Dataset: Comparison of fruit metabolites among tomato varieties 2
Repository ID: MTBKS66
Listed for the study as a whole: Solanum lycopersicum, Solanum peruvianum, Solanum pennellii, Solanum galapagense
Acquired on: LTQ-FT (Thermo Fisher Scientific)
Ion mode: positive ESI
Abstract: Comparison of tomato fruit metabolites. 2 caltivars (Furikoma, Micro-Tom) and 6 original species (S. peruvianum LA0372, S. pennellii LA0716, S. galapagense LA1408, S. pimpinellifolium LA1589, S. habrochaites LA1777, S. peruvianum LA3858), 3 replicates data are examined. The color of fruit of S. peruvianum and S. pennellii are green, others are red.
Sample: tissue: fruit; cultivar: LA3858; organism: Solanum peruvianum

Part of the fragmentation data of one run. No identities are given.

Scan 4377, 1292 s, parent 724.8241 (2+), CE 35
peaks = [(706.3802, 1000), (707.3994, 245), (573.1607, 144), (255.3767, 96), (902.8342, 69), (633.9955, 62), (664.2938, 57), (688.1489, 53), (473.6723, 49), (581.4350, 48), (398.5858, 46), (306.3200, 45), (577.9661, 45), (685.3629, 43), (690.5396, 39), (506.2645, 37), (930.3796, 37), (563.2078, 36)]

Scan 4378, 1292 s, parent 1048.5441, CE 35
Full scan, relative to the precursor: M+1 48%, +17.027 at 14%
peaks = [(1030.4070, 1000), (430.4621, 323), (412.3313, 320), (916.4956, 319), (592.4167, 267), (574.3796, 245), (886.5043, 116), (754.4750, 111), (394.3707, 87), (435.2193, 77), (868.4232, 71), (898.3785, 53), (724.1697, 37), (428.7487, 33), (1031.2939, 32), (1001.3831, 30), (1012.5221, 30), (736.4065, 21)]

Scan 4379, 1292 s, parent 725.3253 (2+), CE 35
peaks = [(707.2119, 1000), (706.4684, 943), (573.0673, 399), (695.5680, 321), (665.4636, 311), (643.7966, 203), (664.8399, 165), (561.0023, 156), (371.2519, 145), (558.6180, 130), (693.3325, 128), (689.1320, 127), (671.3282, 110), (339.1467, 99), (640.4130, 98), (573.8669, 96), (562.9370, 95), (777.2460, 93)]

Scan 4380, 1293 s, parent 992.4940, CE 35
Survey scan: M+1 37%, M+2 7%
peaks = [(932.3684, 1000), (750.3506, 58), (974.4026, 39), (606.2570, 30), (732.3878, 22)]

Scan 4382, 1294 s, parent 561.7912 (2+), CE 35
peaks = [(474.4650, 1000), (531.5231, 495), (533.3466, 489), (398.9739, 298), (543.3076, 297), (544.2042, 277), (400.4225, 234), (856.3659, 232), (423.3923, 189), (548.4493, 187), (314.1798, 177), (512.8408, 169), (469.1162, 134), (399.7178, 123), (381.1306, 118), (426.2784, 117), (671.8140, 116), (549.6116, 112)]

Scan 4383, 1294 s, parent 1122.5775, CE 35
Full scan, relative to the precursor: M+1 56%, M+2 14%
peaks = [(1048.4319, 1000), (1030.5236, 92), (1104.4895, 83), (1001.2765, 26)]

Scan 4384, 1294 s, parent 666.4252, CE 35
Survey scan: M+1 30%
peaks = [(592.3754, 1000), (574.4393, 110), (648.3458, 79), (545.3206, 62), (606.4722, 30)]

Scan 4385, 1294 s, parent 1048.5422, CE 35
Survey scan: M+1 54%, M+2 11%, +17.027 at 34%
peaks = [(1030.3738, 1000), (430.3373, 416), (412.3512, 333), (916.2668, 319), (592.4716, 259), (574.3940, 240), (886.4410, 141), (1012.6176, 120), (394.4087, 98), (754.4507, 88), (898.4141, 82), (435.2333, 61), (1001.3049, 51), (724.4216, 46), (736.4305, 44), (1011.9565, 43), (1029.5098, 43), (868.0031, 42)]

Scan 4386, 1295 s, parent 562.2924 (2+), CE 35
peaks = [(474.9415, 1000), (548.8203, 851), (314.2345, 743), (533.2691, 521), (533.8862, 472), (544.1646, 448), (433.2138, 279), (475.6609, 248), (549.9865, 236), (400.3783, 207), (540.3826, 150), (553.6291, 141), (299.9878, 136), (531.5799, 135), (192.4556, 126), (525.1459, 108), (512.9258, 100), (466.1264, 100)]

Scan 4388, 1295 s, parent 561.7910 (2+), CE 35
peaks = [(474.3455, 1000), (533.4418, 574), (475.0347, 500), (543.1875, 482), (544.1423, 308), (255.2778, 284), (400.3450, 281), (399.1809, 277), (343.2012, 234), (512.3923, 212), (314.2128, 205), (363.5713, 194), (414.9212, 185), (432.4579, 178), (384.1521, 171), (531.5075, 165), (549.5878, 158), (381.5188, 155)]

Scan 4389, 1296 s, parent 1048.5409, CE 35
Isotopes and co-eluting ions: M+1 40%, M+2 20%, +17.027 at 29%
peaks = [(1030.3284, 1000), (1012.4854, 418), (430.2506, 320), (412.3210, 270), (592.3541, 250), (916.4258, 232), (574.3731, 155), (886.4515, 141), (754.3515, 72), (394.3497, 70), (898.4354, 44), (868.4066, 41), (435.2017, 39), (366.3707, 35), (1031.3904, 32), (736.5090, 29), (384.6536, 25), (988.4924, 23)]

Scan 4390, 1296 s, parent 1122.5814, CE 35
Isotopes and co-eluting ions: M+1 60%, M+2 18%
peaks = [(1048.4479, 1000), (1030.4067, 116), (1104.4779, 88), (1062.5684, 44), (1001.3827, 27)]
